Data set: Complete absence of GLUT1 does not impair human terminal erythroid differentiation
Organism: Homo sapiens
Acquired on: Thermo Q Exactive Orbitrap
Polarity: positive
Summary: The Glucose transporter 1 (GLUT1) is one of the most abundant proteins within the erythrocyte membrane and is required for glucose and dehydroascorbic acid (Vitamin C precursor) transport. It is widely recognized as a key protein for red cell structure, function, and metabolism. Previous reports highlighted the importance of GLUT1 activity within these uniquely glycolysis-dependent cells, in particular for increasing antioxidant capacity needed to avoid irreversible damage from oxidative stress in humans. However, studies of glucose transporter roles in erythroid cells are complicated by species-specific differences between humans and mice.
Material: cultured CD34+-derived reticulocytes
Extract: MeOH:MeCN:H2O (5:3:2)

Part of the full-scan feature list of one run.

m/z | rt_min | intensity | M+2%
837.6084 | 2.80 | 6.3e3 | -
754.5724 | 2.80 | 6.1e3 | -
205.0170 | 2.81 | 2.9e4 | -
138.9952 | 2.81 | 2.0e4 | -
793.5552 | 2.81 | 1.9e4 | -
585.4758 | 2.81 | 1.4e4 | -
77.9995 | 2.81 | 6.3e3 | -
117.1389 | 2.81 | 5.2e3 | -
111.0206 | 2.81 | 7.3e4 | -
417.3357 | 2.81 | 1.5e4 | -
100.5104 | 2.81 | 6.8e3 | -
636.4586 | 2.81 | 6.5e3 | -
176.1433 | 2.81 | 6.2e3 | -
267.1563 | 2.81 | 5.0e3 | -
98.5125 | 2.82 | 1.2e5 | -
540.4464 | 2.82 | 6.3e4 | -
154.9901 | 2.82 | 5.4e4 | -
172.9563 | 2.82 | 3.1e4 | -
122.9642 | 2.82 | 1.3e4 | -
131.9298 | 2.82 | 1.2e4 | -
125.1074 | 2.82 | 1.2e4 | -
545.4018 | 2.82 | 9.5e3 | -
99.0141 | 2.82 | 7.6e3 | -
207.0174 | 2.82 | 7.2e3 | -
130.0499 | 2.82 | 6.1e3 | -
496.4201 | 2.83 | 1.0e5 | -
163.9904 | 2.83 | 4.8e4 | -
113.9640 | 2.83 | 4.7e4 | -
584.4725 | 2.83 | 3.4e4 | -
501.3756 | 2.83 | 2.1e4 | -
702.5618 | 2.83 | 1.6e4 | -
155.1290 | 2.83 | 1.4e4 | -
685.2028 | 2.83 | 1.1e4 | -
814.5309 | 2.83 | 9.6e3 | -
169.9771 | 2.83 | 6.1e3 | -
180.9897 | 2.83 | 5.6e3 | -
132.1020 | 2.83 | 5.5e3 | -
452.3939 | 2.84 | 1.3e5 | -
457.3493 | 2.84 | 6.0e4 | -
564.3653 | 2.84 | 1.4e4 | -
239.1486 | 2.84 | 7.1e3 | -
408.3678 | 2.85 | 1.3e5 | -
413.3231 | 2.85 | 4.8e4 | -
391.3412 | 2.85 | 3.4e4 | -
195.1226 | 2.85 | 2.2e4 | -
436.3991 | 2.85 | 1.7e4 | -
98.9192 | 2.85 | 5.8e3 | -
560.4674 | 2.86 | 7.6e3 | -
408.3079 | 2.87 | 2.4e5 | -
226.1799 | 2.87 | 2.2e5 | -
209.1534 | 2.87 | 1.0e5 | -
364.3415 | 2.87 | 9.7e4 | -
369.2971 | 2.87 | 8.1e4 | -
151.0963 | 2.87 | 6.7e4 | -
173.1324 | 2.87 | 5.3e4 | -
191.1428 | 2.87 | 4.5e4 | -
198.1851 | 2.87 | 4.4e4 | -
354.3361 | 2.87 | 3.7e4 | -
347.3151 | 2.87 | 3.6e4 | -
565.4220 | 2.87 | 3.6e4 | -
376.3181 | 2.87 | 3.6e4 | -
424.2817 | 2.87 | 2.8e4 | -
392.3727 | 2.87 | 2.2e4 | -
336.3255 | 2.87 | 2.1e4 | -
90.5076 | 2.87 | 1.1e4 | -
185.0612 | 2.87 | 8.1e3 | -
429.3182 | 2.87 | 7.7e3 | -
87.0047 | 2.87 | 7.2e3 | -
852.4708 | 2.87 | 7.1e3 | -
241.1407 | 2.87 | 6.9e3 | -
480.4254 | 2.87 | 6.9e3 | -
164.1433 | 2.87 | 6.4e3 | -
100.0636 | 2.88 | 2.2e5 | -
99.0558 | 2.88 | 2.0e5 | -
123.0792 | 2.88 | 7.1e4 | -
82.0532 | 2.88 | 5.4e4 | -
208.1694 | 2.88 | 4.7e4 | -
325.2709 | 2.88 | 3.6e4 | -
109.0227 | 2.88 | 2.5e4 | -
107.0706 | 2.88 | 2.2e4 | -
348.3467 | 2.88 | 1.4e4 | -
112.0508 | 2.88 | 1.0e4 | -
152.1182 | 2.88 | 8.9e3 | -
84.0451 | 2.88 | 8.9e3 | -
194.1399 | 2.88 | 8.0e3 | -
399.3252 | 2.88 | 6.1e3 | -
139.9878 | 2.88 | 3.9e4 | -
427.3890 | 2.88 | 1.8e4 | -
114.0917 | 2.88 | 1.6e4 | -
397.7240 | 2.88 | 1.1e4 | -
128.9509 | 2.88 | 9.3e3 | -
778.4769 | 2.88 | 8.5e3 | -
137.1073 | 2.88 | 5.3e3 | -
762.5033 | 2.89 | 1.5e5 | -
179.0926 | 2.89 | 1.4e5 | -
788.5193 | 2.89 | 8.5e4 | -
520.3388 | 2.89 | 7.8e4 | -
122.0715 | 2.89 | 6.8e4 | -
137.0821 | 2.89 | 2.9e4 | -
200.9955 | 2.89 | 2.6e4 | -
99.5127 | 2.89 | 2.2e4 | -
159.9692 | 2.89 | 1.8e4 | -
107.0607 | 2.89 | 1.2e4 | -
149.0821 | 2.89 | 1.2e4 | -
135.0665 | 2.89 | 1.1e4 | -
121.0636 | 2.89 | 1.1e4 | -
134.0712 | 2.89 | 1.1e4 | -
97.5149 | 2.89 | 1.0e4 | -
206.0667 | 2.89 | 8.7e3 | -
154.0974 | 2.89 | 8.3e3 | -
512.4666 | 2.89 | 8.3e3 | -
84.0563 | 2.89 | 7.7e3 | -
117.1025 | 2.89 | 7.5e3 | -
68.9943 | 2.89 | 6.6e3 | -
144.1018 | 2.89 | 6.1e3 | -
112.0635 | 2.89 | 5.6e3 | -
172.1523 | 2.89 | 5.6e3 | -
355.3314 | 2.90 | 2.7e5 | -
377.3133 | 2.90 | 2.0e5 | -
85.0767 | 2.90 | 1.7e5 | -
140.0817 | 2.90 | 1.4e5 | -
111.0920 | 2.90 | 6.4e4 | -
163.0977 | 2.90 | 6.3e4 | -
87.0923 | 2.90 | 5.5e4 | -
98.0718 | 2.90 | 5.2e4 | -
784.4851 | 2.90 | 5.1e4 | -
126.1027 | 2.90 | 5.1e4 | -
110.0716 | 2.90 | 3.4e4 | -
542.3210 | 2.90 | 3.0e4 | -
367.3355 | 2.90 | 2.8e4 | -
128.1183 | 2.90 | 2.6e4 | -
138.1025 | 2.90 | 1.5e4 | -
393.2861 | 2.90 | 1.5e4 | -
167.1290 | 2.90 | 1.2e4 | -
87.0559 | 2.90 | 8.1e3 | -
842.4439 | 2.90 | 8.0e3 | -
101.1078 | 2.90 | 8.0e3 | -
214.1128 | 2.90 | 7.8e3 | -
400.3892 | 2.91 | 4.9e4 | -
393.3468 | 2.91 | 2.7e4 | -
104.1074 | 2.91 | 2.3e4 | -
76.0401 | 2.91 | 9.1e3 | -
381.3289 | 2.91 | 8.8e3 | -
212.1359 | 2.91 | 6.0e3 | -
767.5404 | 2.92 | 8.0e4 | -
810.5008 | 2.92 | 3.2e4 | -
708.5103 | 2.92 | 1.8e4 | -
884.6049 | 2.92 | 9.2e3 | -
200.2007 | 2.92 | 8.2e3 | -
135.1168 | 2.92 | 7.2e3 | -
213.9826 | 2.92 | 7.0e3 | -
433.2978 | 2.92 | 6.5e3 | -
301.1405 | 2.92 | 5.4e3 | -
209.1534 | 2.93 | 1.5e5 | -
250.1775 | 2.93 | 1.0e5 | -
198.1851 | 2.93 | 8.8e4 | -
173.1324 | 2.93 | 8.5e4 | -
208.1694 | 2.93 | 7.6e4 | -
221.1748 | 2.93 | 7.6e4 | -
82.9456 | 2.93 | 7.3e4 | -
182.9850 | 2.93 | 7.2e4 | -
191.1428 | 2.93 | 6.6e4 | -
193.1586 | 2.93 | 5.7e4 | -
163.1480 | 2.93 | 5.3e4 | -
424.2817 | 2.93 | 5.3e4 | -
211.1690 | 2.93 | 5.0e4 | -
266.1723 | 2.93 | 4.9e4 | -
181.1585 | 2.93 | 4.9e4 | -
131.1180 | 2.93 | 4.4e4 | -
141.9586 | 2.93 | 4.1e4 | -
227.1639 | 2.93 | 3.7e4 | -
175.1480 | 2.93 | 3.6e4 | -
362.3024 | 2.93 | 3.0e4 | -
184.9855 | 2.93 | 1.7e4 | -
170.1538 | 2.93 | 1.6e4 | -
109.1016 | 2.93 | 1.6e4 | -
118.0654 | 2.93 | 1.5e4 | -
149.1324 | 2.93 | 1.5e4 | -
174.9533 | 2.93 | 1.4e4 | -
744.1664 | 2.93 | 9.1e3 | -
862.6236 | 2.93 | 7.8e3 | -
232.8964 | 2.93 | 7.1e3 | -
186.9808 | 2.93 | 7.1e3 | -
199.0938 | 2.93 | 7.0e3 | -
208.8908 | 2.93 | 6.1e3 | -
128.1071 | 2.94 | 1.3e4 | -
106.9510 | 2.94 | 5.9e3 | -
714.4807 | 2.95 | 1.5e4 | -
699.8059 | 2.95 | 1.5e4 | -
136.0869 | 2.96 | 2.6e4 | -
140.1182 | 2.96 | 9.9e3 | -
681.4819 | 2.96 | 7.6e3 | -
521.3597 | 2.96 | 6.1e3 | -
207.0174 | 2.96 | 5.4e3 | -
685.1307 | 2.97 | 1.9e4 | -
794.5626 | 2.97 | 6.9e3 | -
391.3289 | 2.98 | 7.6e4 | -
326.2836 | 2.98 | 2.4e4 | -
670.4560 | 2.98 | 2.4e4 | -
110.5221 | 2.98 | 2.1e4 | -
